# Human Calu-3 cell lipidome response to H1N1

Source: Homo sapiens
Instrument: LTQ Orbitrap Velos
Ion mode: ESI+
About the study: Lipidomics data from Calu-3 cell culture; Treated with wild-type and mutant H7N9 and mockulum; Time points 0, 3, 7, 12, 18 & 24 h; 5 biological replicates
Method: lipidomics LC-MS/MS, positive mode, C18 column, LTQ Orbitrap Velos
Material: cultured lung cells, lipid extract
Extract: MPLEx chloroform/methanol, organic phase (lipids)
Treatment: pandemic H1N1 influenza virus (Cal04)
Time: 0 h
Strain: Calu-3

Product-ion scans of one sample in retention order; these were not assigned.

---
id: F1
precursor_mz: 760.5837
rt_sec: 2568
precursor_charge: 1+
peaks:
  183.997: 1000
  185.006: 28
  496.395: 31
  504.277: 21
  505.110: 23
  522.527: 34
  575.522: 388
  619.643: 24
  662.481: 31
  700.530: 20
  742.551: 62
  760.583: 180

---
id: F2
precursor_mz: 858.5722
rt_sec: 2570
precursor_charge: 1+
peaks:
  184.050: 1000
  282.999: 935
  367.327: 102
  412.236: 172
  501.579: 98
  503.309: 135
  504.430: 145
  532.371: 97
  543.470: 114
  560.443: 180
  561.587: 101
  576.575: 381
  585.352: 107
  597.454: 323
  598.582: 701
  603.238: 171
  628.275: 106
  632.361: 126
  664.562: 100
  673.574: 187
  721.781: 98
  755.363: 99
  759.402: 120
  760.532: 190
  770.491: 145
  771.644: 109
  799.595: 465
  800.973: 202
  822.543: 148
  825.086: 145
  826.426: 276
  831.231: 114
  839.243: 125
  840.456: 874
  841.549: 457
  844.692: 93

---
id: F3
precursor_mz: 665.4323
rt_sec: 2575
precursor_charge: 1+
peaks:
  540.527: 118
  541.524: 1000
  542.707: 64
  609.406: 30
  647.474: 233

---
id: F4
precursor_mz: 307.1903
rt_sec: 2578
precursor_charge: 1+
peaks:
  99.103: 198
  148.987: 1000
  167.120: 295
  251.181: 122
  289.264: 398

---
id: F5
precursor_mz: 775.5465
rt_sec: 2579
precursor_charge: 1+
peaks:
  183.989: 1000
  185.092: 131
  275.188: 70
  283.130: 34
  309.073: 89
  339.227: 536
  342.417: 54
  390.408: 40
  423.328: 60
  437.254: 30
  445.285: 90
  447.038: 57
  470.507: 41
  475.424: 69
  499.426: 60
  510.422: 63
  518.754: 51
  558.592: 60
  565.600: 73
  603.519: 35
  621.264: 33
  630.841: 35
  657.959: 50
  674.354: 139
  677.558: 83
  716.796: 54
  717.931: 57
  727.770: 67
  730.633: 91
  732.551: 104
  739.666: 49
  740.533: 131
  750.263: 37
  757.626: 347
  758.675: 201
  766.842: 41

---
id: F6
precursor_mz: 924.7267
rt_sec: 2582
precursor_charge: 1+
peaks:
  299.022: 390
  345.242: 372
  395.185: 167
  401.221: 178
  409.268: 249
  568.126: 286
  569.243: 509
  587.468: 167
  597.383: 191
  625.461: 245
  639.428: 158
  643.647: 175
  664.580: 1000
  666.012: 312
  682.546: 466
  689.390: 169
  710.464: 207
  753.456: 255
  762.427: 325
  763.476: 287
  775.466: 166
  781.514: 376
  818.076: 274
  834.549: 247
  839.575: 425
  860.133: 260
  861.264: 158
  864.640: 159
  866.664: 170
  889.552: 282
  894.458: 162
  906.606: 864
  907.578: 456
  908.662: 278
  918.149: 215
  919.362: 181

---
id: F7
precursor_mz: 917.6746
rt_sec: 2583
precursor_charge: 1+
peaks:
  469.355: 595
  470.383: 1000
  471.359: 600
  899.537: 30

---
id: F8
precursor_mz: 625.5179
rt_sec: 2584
peaks:
  144.952: 69
  157.079: 38
  163.034: 37
  171.146: 46
  173.109: 62
  201.115: 104
  203.134: 64
  213.179: 94
  215.166: 39
  223.089: 106
  225.109: 83
  227.187: 65
  233.111: 44
  239.064: 65
  267.074: 87
  269.241: 71
  281.165: 37
  293.150: 36
  295.279: 43
  313.303: 765
  323.175: 36
  328.188: 50
  333.315: 63
  339.286: 939
  341.245: 1000
  361.219: 48
  369.330: 87
  480.448: 41
  501.554: 46
  549.577: 55
  551.560: 51
  584.016: 35
  599.241: 36
  607.469: 100
  616.912: 59
  625.514: 945

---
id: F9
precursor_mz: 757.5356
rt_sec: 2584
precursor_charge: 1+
peaks:
  95.086: 26
  97.101: 32
  98.984: 26
  109.101: 30
  121.101: 27
  124.999: 35
  135.117: 21
  149.044: 72
  149.131: 25
  155.010: 279
  184.073: 1000
  185.077: 116
  195.002: 145
  218.037: 20
  221.084: 41
  225.044: 27
  239.096: 27
  265.252: 81
  281.050: 74
  299.061: 108
  339.289: 498
  341.017: 72
  355.069: 45
  359.028: 83
  521.256: 41

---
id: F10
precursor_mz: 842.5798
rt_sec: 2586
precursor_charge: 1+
peaks:
  184.073: 1000
  262.252: 202
  264.268: 218
  430.462: 34
  463.219: 71
  633.032: 34
  676.394: 42
  742.024: 41

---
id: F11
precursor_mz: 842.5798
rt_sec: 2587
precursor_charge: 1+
peaks:
  262.148: 288
  264.238: 393
  324.914: 70
  361.998: 23
  363.878: 96
  403.265: 73
  416.493: 98
  453.253: 58
  470.206: 39
  477.401: 53
  488.655: 84
  500.511: 382
  502.664: 135
  518.589: 1000
  547.422: 152
  557.982: 137
  559.387: 51
  575.255: 74
  663.099: 104
  692.416: 192
  714.797: 100
  732.636: 44
  740.293: 133
  743.392: 93
  753.720: 50
  755.362: 80
  768.560: 372
  780.235: 69
  783.456: 67
  787.234: 50
  808.235: 122
  814.491: 118
  824.339: 223
  825.441: 297
  829.062: 186
  831.250: 239

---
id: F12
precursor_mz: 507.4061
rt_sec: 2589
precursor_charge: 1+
peaks:
  208.922: 28
  251.011: 46
  253.129: 209
  269.129: 51
  325.191: 107
  327.121: 36
  335.314: 92
  354.335: 58
  355.351: 65
  359.010: 51
  360.215: 114
  367.190: 47
  369.139: 98
  379.158: 73
  387.780: 67
  388.412: 52
  393.958: 129
  405.362: 65
  409.234: 69
  420.452: 85
  423.697: 93
  425.452: 52
  429.400: 94
  443.192: 121
  447.192: 190
  448.129: 289
  462.424: 150
  469.387: 30
  473.347: 36
  475.178: 73
  479.920: 46
  489.545: 1000
  490.420: 149
  495.403: 44
  499.147: 81
  505.033: 36

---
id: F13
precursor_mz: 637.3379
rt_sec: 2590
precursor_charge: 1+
peaks:
  184.073: 84
  185.077: 11
  243.017: 15
  255.078: 20
  281.130: 48
  293.130: 11
  297.125: 13
  311.141: 100
  337.024: 29
  337.192: 59
  353.187: 18
  367.203: 153
  375.112: 82
  385.214: 41
  393.086: 80
  417.158: 10
  431.175: 489
  469.117: 19
  525.180: 178
  581.242: 458
  637.343: 1000

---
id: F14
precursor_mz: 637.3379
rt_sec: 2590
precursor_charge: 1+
peaks:
  281.134: 25
  311.125: 33
  337.138: 32
  353.241: 39
  367.145: 114
  375.071: 388
  376.152: 32
  385.273: 53
  417.094: 26
  431.181: 1000
  432.237: 69
  525.230: 39
  581.231: 977
  582.009: 28

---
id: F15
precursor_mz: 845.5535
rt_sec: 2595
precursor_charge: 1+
peaks:
  167.920: 64
  184.073: 649
  197.198: 65
  252.271: 97
  255.232: 1000
  256.235: 358
  258.721: 64
  264.268: 610
  265.271: 441
  283.018: 103
  402.708: 68
  420.136: 54
  436.712: 68
  473.376: 63
  520.497: 71
  551.049: 75
  568.049: 75
  568.656: 68
  596.829: 72
  611.186: 76
  637.625: 77
  825.088: 74

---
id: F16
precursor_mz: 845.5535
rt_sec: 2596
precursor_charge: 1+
peaks:
  265.326: 96
  503.462: 413
  505.191: 166
  511.007: 53
  520.638: 278
  521.654: 1000
  567.276: 109
  585.578: 476
  592.230: 288
  682.541: 109
  699.482: 110
  701.762: 194
  709.546: 171
  726.510: 158
  760.546: 317
  761.502: 165
  786.563: 267
  788.644: 77
  803.627: 124
  809.479: 171
  827.693: 396
  828.405: 316
  836.166: 383
  836.954: 167
  842.669: 156

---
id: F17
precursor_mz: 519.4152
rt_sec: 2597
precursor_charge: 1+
peaks:
  241.094: 143
  269.111: 80
  365.046: 196
  447.276: 126
  483.373: 230
  489.518: 124
  501.517: 258
  502.146: 128
  503.077: 147
  504.220: 1000
  508.147: 245
  509.040: 119

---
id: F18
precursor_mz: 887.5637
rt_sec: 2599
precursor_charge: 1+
peaks:
  262.897: 743
  308.848: 309
  340.140: 177
  423.281: 502
  450.453: 149
  503.215: 528
  505.159: 267
  531.454: 196
  551.235: 536
  552.080: 641
  645.278: 330
  725.668: 187
  763.969: 1000
  801.203: 430
  802.587: 732
  825.869: 737
  831.352: 561
  843.205: 620
  865.398: 351
  871.929: 546

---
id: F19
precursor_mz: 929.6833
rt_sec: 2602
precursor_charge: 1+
peaks:
  286.985: 377
  304.915: 58
  423.357: 59
  481.345: 62
  483.462: 71
  493.514: 68
  501.245: 51
  545.254: 57
  572.600: 96
  591.318: 130
  631.241: 222
  644.282: 65
  647.416: 85
  665.534: 1000
  666.513: 171
  687.595: 191
  710.599: 74
  749.455: 56
  767.517: 140
  775.730: 115
  794.212: 68
  798.070: 124
  801.308: 134
  837.406: 49
  840.456: 53
  842.243: 50
  845.474: 50
  870.567: 213
  871.804: 97
  892.485: 83
  894.416: 164
  900.200: 79
  911.240: 186
  912.379: 149
  913.042: 113
  926.515: 46

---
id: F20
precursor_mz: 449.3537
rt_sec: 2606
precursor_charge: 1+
peaks:
  99.085: 79
  141.158: 495
  142.143: 373
  143.148: 63
  148.984: 80
  150.037: 39
  289.120: 329
  290.122: 1000
  291.125: 817
  308.205: 161
  309.156: 183
  329.156: 21
  393.214: 29
  431.529: 65
  432.256: 29

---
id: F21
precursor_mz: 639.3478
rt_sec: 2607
peaks:
  281.137: 58
  282.277: 25
  283.133: 37
  297.175: 26
  312.132: 53
  313.072: 27
  315.129: 21
  338.286: 23
  339.094: 35
  353.289: 66
  354.175: 46
  367.171: 48
  368.160: 68
  369.238: 103
  373.194: 44
  375.125: 244
  376.109: 400
  377.171: 311
  378.207: 23
  386.133: 53
  387.324: 70
  402.222: 23
  418.202: 44
  431.120: 462
  432.148: 871
  433.151: 1000
  434.256: 96
  515.516: 65
  527.328: 27
  551.464: 22
  582.359: 104
  583.288: 527
  584.102: 21
  607.348: 57
  621.684: 48
  622.389: 26

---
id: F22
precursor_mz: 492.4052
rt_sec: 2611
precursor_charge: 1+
peaks:
  113.033: 72
  264.290: 1000
  282.256: 50
  289.291: 121
  381.449: 335
  404.139: 164
  413.133: 334
  446.455: 297
  447.697: 463
  449.338: 457
  475.290: 152

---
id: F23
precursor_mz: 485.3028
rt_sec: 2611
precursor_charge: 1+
peaks:
  259.926: 217
  283.297: 264
  329.171: 808
  330.172: 759
  343.188: 588
  344.191: 1000
  447.342: 570
  461.743: 253

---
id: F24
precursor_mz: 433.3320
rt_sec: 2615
peaks:
  127.053: 246
  146.979: 241
  275.129: 167
  305.278: 350
  307.056: 155
  321.032: 912
  322.989: 1000
  369.372: 322
  371.202: 387
  383.242: 171
  403.254: 285

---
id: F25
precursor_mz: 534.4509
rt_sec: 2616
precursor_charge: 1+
peaks:
  191.141: 128
  213.134: 61
  223.226: 209
  236.116: 200
  238.175: 102
  249.196: 114
  280.253: 326
  287.684: 209
  290.358: 396
  294.295: 140
  324.140: 91
  339.217: 84
  354.099: 183
  388.107: 340
  394.182: 134
  410.460: 184
  416.051: 344
  430.361: 162
  438.930: 61
  458.664: 106
  459.558: 124
  473.938: 1000
  474.832: 205
  476.764: 227
  478.015: 208
  479.345: 317
  485.071: 250
  491.075: 87
  493.043: 413
  500.514: 168
  507.532: 187
  516.526: 334
  517.325: 965
  524.577: 132
  529.028: 172

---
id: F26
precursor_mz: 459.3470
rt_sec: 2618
peaks:
  85.063: 27
  97.111: 110
  127.163: 61
  132.931: 23
  139.064: 87
  141.115: 114
  146.916: 69
  148.983: 43
  151.175: 32
  153.011: 428
  155.093: 94
  171.150: 39
  227.181: 49
  287.296: 78
  289.078: 604
  289.706: 91
  301.211: 214
  302.939: 107
  305.224: 202
  307.102: 388
  309.357: 97
  319.195: 51
  321.223: 72
  339.314: 466
  347.086: 61
  354.235: 40
  361.321: 434
  395.199: 73
  397.358: 128
  398.954: 71
  403.424: 146
  440.218: 70
  441.515: 394
  442.157: 145
  454.120: 50
  459.342: 1000

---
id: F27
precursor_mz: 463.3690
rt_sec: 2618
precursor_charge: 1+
peaks:
  110.964: 56
  142.842: 64
  149.023: 1000
  150.027: 488
  151.028: 117
  156.175: 857
  157.178: 558
  167.035: 72
  179.965: 62
  224.029: 56
  224.973: 71
  246.008: 59
  305.193: 114
  334.859: 52
  363.688: 61

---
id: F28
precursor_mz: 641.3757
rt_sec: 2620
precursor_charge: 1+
peaks:
  185.959: 55
  194.955: 55
  202.994: 50
  225.966: 68
  262.196: 51
  279.012: 56
  280.217: 92
  303.103: 71
  305.096: 91
  343.265: 58
  346.180: 74
  354.302: 57
  361.130: 54
  378.351: 88
  385.037: 110
  407.198: 157
  435.257: 71
  444.229: 82
  483.979: 96
  495.526: 58
  517.455: 1000
  518.239: 111
  519.406: 61
  522.943: 163
  540.401: 94
  543.550: 146
  560.580: 234
  563.214: 164
  566.614: 48
  581.573: 93
  585.219: 187
  590.364: 110
  593.339: 51
  612.498: 62
  623.529: 310
  624.540: 125

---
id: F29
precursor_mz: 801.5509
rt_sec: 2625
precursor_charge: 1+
peaks:
  184.134: 170
  255.133: 274
  283.847: 147
  289.105: 93
  306.102: 312
  308.019: 244
  341.002: 100
  445.725: 122
  460.116: 208
  482.004: 142
  485.286: 201
  505.419: 383
  518.790: 248
  572.166: 163
  647.581: 116
  653.113: 103
  663.089: 88
  698.439: 229
  700.756: 314
  727.949: 300
  741.462: 418
  742.681: 542
  757.968: 100
  768.938: 114
  772.965: 602
  783.879: 1000

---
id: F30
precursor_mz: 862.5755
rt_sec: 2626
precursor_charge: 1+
peaks:
  194.221: 50
  494.661: 47
  505.187: 80
  506.194: 65
  507.049: 85
  520.737: 187
  523.619: 132
  534.822: 31
  538.712: 56
  580.402: 131
  641.720: 88
  644.187: 103
  663.621: 25
  701.377: 51
  703.771: 78
  709.628: 50
  721.675: 57
  722.305: 52
  758.178: 104
  761.533: 28
  815.682: 33
  844.667: 548
  845.640: 69
  856.366: 30
  862.583: 1000
